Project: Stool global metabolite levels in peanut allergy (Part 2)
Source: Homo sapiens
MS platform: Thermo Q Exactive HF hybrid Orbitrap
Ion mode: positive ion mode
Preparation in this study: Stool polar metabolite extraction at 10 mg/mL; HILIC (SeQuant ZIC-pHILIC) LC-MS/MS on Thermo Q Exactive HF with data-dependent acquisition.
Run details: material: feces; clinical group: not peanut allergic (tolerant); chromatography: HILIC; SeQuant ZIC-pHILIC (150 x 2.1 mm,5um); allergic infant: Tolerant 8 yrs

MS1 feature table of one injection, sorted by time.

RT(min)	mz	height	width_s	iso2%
4.05	251.1032	1.9e5	48	-
4.05	130.0867	1.9e5	9	-
4.05	207.1135	1.4e5	10	-
4.07	229.1440	2.9e5	18	-
4.07	90.0556	1.7e5	35	-
4.09	284.1971	5.0e5	37	-
4.11	104.0711	7.6e5	24	-
4.11	183.1132	6.5e5	34	-
4.11	240.1341	2.7e5	31	-
4.11	265.1193	2.6e5	74	-
4.11	239.1028	2.3e5	26	-
4.11	148.0760	2.1e5	14	-
4.11	308.1508	2.0e5	34	-
4.11	199.1443	1.8e5	13	-
4.11	249.1274	1.7e5	11	-
4.11	271.0824	1.7e5	56	-
4.11	222.0761	1.6e5	10	-
4.11	213.0988	1.6e5	36	-
4.11	268.1170	1.5e5	63	-
4.13	109.0765	6.4e5	11	-
4.13	168.1234	5.2e5	21	-
4.13	236.1032	5.1e5	33	-
4.13	110.0605	2.7e5	18	-
4.13	264.0873	2.6e5	19	-
4.13	236.1838	2.3e5	126	-
4.13	240.1235	2.1e5	43	-
4.13	268.1191	1.6e5	60	-
4.13	139.0183	1.5e5	25	-
4.13	293.1503	1.5e5	67	-
4.19	226.1077	7.9e5	63	-
4.19	174.0587	3.9e5	54	-
4.19	100.0579	3.0e5	13	-
4.21	151.0969	4.7e5	18	-
4.21	194.0815	3.6e5	58	-
4.21	284.1979	3.5e5	19	-
4.21	244.1173	2.5e5	33	-
4.21	323.1224	2.0e5	41	-
4.21	155.0472	2.0e5	43	-
4.21	218.1580	1.8e5	59	-
4.21	104.0534	1.7e5	18	-
